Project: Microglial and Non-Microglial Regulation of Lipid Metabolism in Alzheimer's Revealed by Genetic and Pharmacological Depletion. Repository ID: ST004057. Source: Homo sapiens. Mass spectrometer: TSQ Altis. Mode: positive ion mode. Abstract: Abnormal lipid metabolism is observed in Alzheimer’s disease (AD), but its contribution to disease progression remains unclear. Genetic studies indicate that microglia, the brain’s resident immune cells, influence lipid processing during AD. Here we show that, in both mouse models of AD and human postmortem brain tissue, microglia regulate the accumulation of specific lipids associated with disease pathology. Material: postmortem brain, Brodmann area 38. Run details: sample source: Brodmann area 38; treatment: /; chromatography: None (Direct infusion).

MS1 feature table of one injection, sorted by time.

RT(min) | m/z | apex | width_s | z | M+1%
6.31 | 940.9 | 2.6e5 | 9 | - | -
6.32 | 966.4 | 2.6e5 | 20 | - | -
6.32 | 958.1 | 2.5e5 | 20 | - | -
6.32 | 971.0 | 2.3e5 | 16 | - | -
6.32 | 829.9 | 2.2e5 | 3 | - | -
6.32 | 940.0 | 2.2e5 | 13 | - | -
6.33 | 672.1 | 2.6e5 | 59 | - | -
6.33 | 917.7 | 2.5e5 | 27 | - | -
6.35 | 624.2 | 2.6e5 | 14 | - | -
6.35 | 993.2 | 2.2e5 | 19 | - | -
6.36 | 870.2 | 2.5e5 | 8 | - | -
6.36 | 886.8 | 2.4e5 | 11 | - | -
6.36 | 964.1 | 2.4e5 | 18 | - | -
6.36 | 924.4 | 2.3e5 | 8 | - | -
6.36 | 985.0 | 2.2e5 | 6 | 1 | 98
6.36 | 920.2 | 2.2e5 | 10 | - | -
6.36 | 919.3 | 2.2e5 | 10 | - | -
6.36 | 943.3 | 2.1e5 | 17 | - | -
6.36 | 910.0 | 1.9e5 | 8 | - | -
6.37 | 976.7 | 2.3e5 | 22 | - | -
6.37 | 908.2 | 2.2e5 | 7 | - | -
6.37 | 961.0 | 1.9e5 | 13 | - | -
6.39 | 902.4 | 2.5e5 | 5 | - | -
6.39 | 915.3 | 2.4e5 | 11 | - | -
6.40 | 888.1 | 2.3e5 | 6 | - | -
6.40 | 891.5 | 2.1e5 | 10 | - | -
6.43 | 968.7 | 2.5e5 | 9 | - | -
6.43 | 860.2 | 2.3e5 | 4 | - | -
6.43 | 981.1 | 2.2e5 | 14 | - | -
6.43 | 955.1 | 1.9e5 | 14 | - | -
6.44 | 984.6 | 2.2e5 | 10 | - | -
6.44 | 938.2 | 2.1e5 | 14 | - | -
6.45 | 859.6 | 2.7e5 | 36 | - | -
6.45 | 885.8 | 2.5e5 | 27 | - | -
6.45 | 873.7 | 2.5e5 | 22 | - | -
6.45 | 998.2 | 1.9e5 | 27 | - | -
6.47 | 985.4 | 2.5e5 | 6 | - | -
6.47 | 953.1 | 2.3e5 | 10 | - | -
6.47 | 857.2 | 1.8e5 | 6 | - | -
6.48 | 883.1 | 2.3e5 | 22 | - | -
6.48 | 908.1 | 2.2e5 | 16 | - | -
6.49 | 983.7 | 2.4e5 | 22 | - | -
6.49 | 878.2 | 2.3e5 | 11 | - | -
6.49 | 963.4 | 2.3e5 | 8 | - | -
6.49 | 702.0 | 2.2e5 | 10 | - | -
6.51 | 600.8 | 2.6e5 | 9 | - | -
6.51 | 875.8 | 2.4e5 | 29 | - | -
6.51 | 957.3 | 2.4e5 | 14 | - | -
6.51 | 920.5 | 2.3e5 | 12 | - | -
6.51 | 923.3 | 2.1e5 | 8 | - | -
6.52 | 896.1 | 2.5e5 | 14 | - | -
6.52 | 872.9 | 2.4e5 | 20 | - | -
6.52 | 970.0 | 2.2e5 | 34 | - | -
6.52 | 971.1 | 2.1e5 | 6 | - | -
6.53 | 668.3 | 2.5e5 | 8 | - | -
6.53 | 906.3 | 2.4e5 | 22 | - | -
6.53 | 919.6 | 2.2e5 | 15 | - | -
6.55 | 602.7 | 2.6e5 | 28 | - | -
6.55 | 863.2 | 2.2e5 | 19 | - | -
6.55 | 624.6 | 2.2e5 | 7 | - | -
6.55 | 978.2 | 2.1e5 | 8 | - | -
6.55 | 891.9 | 2.1e5 | 13 | - | -
6.56 | 909.1 | 2.5e5 | 16 | - | -
6.56 | 907.2 | 2.5e5 | 10 | - | -
6.56 | 980.7 | 2.4e5 | 38 | - | -
6.56 | 903.2 | 2.3e5 | 8 | - | -
6.56 | 862.2 | 2.2e5 | 14 | - | -
6.56 | 966.3 | 2.0e5 | 5 | - | -
6.57 | 898.0 | 2.6e5 | 6 | - | -
6.57 | 975.2 | 2.0e5 | 16 | - | -
6.59 | 979.1 | 2.4e5 | 7 | - | -
6.59 | 988.9 | 2.0e5 | 10 | - | -
6.60 | 967.0 | 2.5e5 | 5 | - | -
6.60 | 636.9 | 2.4e5 | 11 | - | -
6.60 | 968.5 | 2.3e5 | 21 | 1 | 98
6.60 | 977.0 | 2.2e5 | 8 | - | -
6.60 | 924.0 | 2.1e5 | 26 | - | -
6.61 | 996.1 | 2.4e5 | 21 | - | -
6.61 | 983.3 | 2.2e5 | 28 | - | -
6.61 | 975.7 | 2.0e5 | 34 | - | -
6.63 | 954.1 | 2.3e5 | 25 | - | -
6.63 | 843.2 | 2.3e5 | 6 | - | -
6.63 | 935.6 | 2.3e5 | 17 | - | -
6.63 | 956.1 | 2.3e5 | 36 | - | -
6.63 | 950.3 | 2.2e5 | 4 | - | -
6.64 | 857.1 | 2.4e5 | 6 | - | -
6.64 | 619.8 | 2.3e5 | 10 | - | -
6.64 | 940.6 | 2.3e5 | 5 | - | -
6.65 | 658.7 | 2.5e5 | 14 | - | -
6.65 | 981.1 | 2.0e5 | 9 | - | -
6.65 | 994.1 | 1.8e5 | 10 | - | -
6.67 | 859.0 | 2.6e5 | 15 | - | -
6.67 | 873.0 | 2.6e5 | 6 | - | -
6.67 | 624.1 | 2.3e5 | 16 | - | -
6.68 | 952.0 | 2.5e5 | 34 | - | -
6.68 | 987.4 | 2.5e5 | 34 | - | -
6.68 | 671.7 | 2.2e5 | 6 | - | -
6.68 | 975.4 | 2.1e5 | 15 | - | -
6.69 | 626.6 | 2.5e5 | 6 | - | -
6.71 | 667.6 | 2.4e5 | 14 | - | -
